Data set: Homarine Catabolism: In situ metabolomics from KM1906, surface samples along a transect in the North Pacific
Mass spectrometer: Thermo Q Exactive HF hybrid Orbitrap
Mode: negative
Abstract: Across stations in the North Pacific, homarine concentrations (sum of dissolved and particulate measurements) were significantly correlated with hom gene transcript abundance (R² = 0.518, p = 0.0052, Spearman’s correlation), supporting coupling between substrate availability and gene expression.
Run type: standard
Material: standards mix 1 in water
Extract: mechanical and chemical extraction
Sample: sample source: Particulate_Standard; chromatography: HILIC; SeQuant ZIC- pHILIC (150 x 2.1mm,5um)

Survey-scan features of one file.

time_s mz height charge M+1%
194 112.984 7.1e4 - -
195 130.040 6.5e4 - -
195 253.217 6.1e4 - -
197 117.055 5.3e4 - -
197 93.016 5.3e4 - -
198 158.126 5.3e4 - -
199 188.938 5.7e4 - -
200 132.056 3.3e5 - -
200 82.040 2.5e5 - -
200 65.997 1.5e5 - -
201 116.933 1.9e5 - -
201 293.176 1.7e5 - -
201 257.924 5.3e4 - -
204 171.102 7.9e4 - -
204 212.235 7.1e4 - -
204 155.946 6.1e4 - -
204 185.154 5.1e4 - -
205 201.088 1.0e5 - -
205 286.912 8.4e4 - -
205 93.018 6.7e4 - -
205 99.044 5.9e4 - -
206 184.937 8.1e4 - -
207 292.192 8.0e4 - -
207 82.960 5.9e4 - -
208 313.931 1.8e5 - -
208 110.975 1.4e5 - -
208 112.998 9.5e4 - -
208 128.034 6.7e4 - -
208 61.036 5.2e4 - -
208 285.271 5.2e4 - -
209 65.013 3.2e5 - -
209 92.024 3.0e5 - -
209 145.051 3.0e5 - -
209 141.000 2.8e5 - -
209 68.013 2.6e5 - -
209 120.056 2.1e5 - -
209 136.051 1.9e5 - -
209 123.055 1.9e5 - -
209 134.035 1.8e5 - -
209 163.062 1.5e5 - -
209 121.051 1.4e5 - -
209 171.066 1.1e5 - -
209 107.024 1.1e5 - -
209 95.024 1.1e5 - -
209 198.954 1.0e5 - -
209 188.056 9.0e4 - -
209 162.959 6.8e4 - -
211 337.331 8.2e4 - -
211 276.932 7.0e4 - -
211 215.082 6.9e4 - -
211 238.127 6.8e4 - -
211 358.881 6.5e4 - -
211 164.034 5.8e4 - -
212 135.035 7.4e4 - -
212 248.080 7.1e4 - -
213 310.902 1.3e5 - -
213 63.961 5.9e4 - -
213 257.925 5.5e4 - -
214 110.957 1.2e5 - -
215 277.145 6.3e4 - -
215 117.055 5.0e4 - -
216 292.891 1.0e5 - -
216 120.056 2.0e5 - -
216 326.188 8.3e4 - -
218 87.008 1.1e5 - -
218 210.931 9.1e4 - -
218 283.630 6.2e4 - -
218 128.034 5.9e4 - -
219 91.029 2.8e5 - -
219 82.040 2.6e5 - -
219 92.024 1.8e5 - -
219 134.035 1.3e5 - -
219 81.045 1.3e5 - -
219 150.066 1.2e5 - -
219 121.051 1.2e5 - -
219 136.051 1.2e5 - -
219 148.051 1.1e5 - -
219 124.051 8.0e4 - -
219 123.952 4.6e4 - -
221 132.056 3.0e5 - -
221 145.051 2.1e5 - -
221 118.040 1.8e5 - -
221 131.035 1.5e5 - -
221 171.102 1.1e5 - -
221 122.071 5.7e4 - -
222 298.914 7.7e4 - -
222 265.157 7.6e4 - -
222 143.070 6.7e4 - -
224 100.039 6.0e4 - -
224 301.160 5.2e4 - -
225 227.080 6.7e4 - -
225 189.077 5.8e4 - -
225 80.916 4.9e4 - -
227 94.029 5.6e4 - -
227 358.880 5.5e4 - -
227 88.003 5.2e4 - -
228 155.946 7.1e4 - -
228 117.055 5.4e4 - -
229 151.039 7.9e4 - -
229 258.921 1.9e5 - -
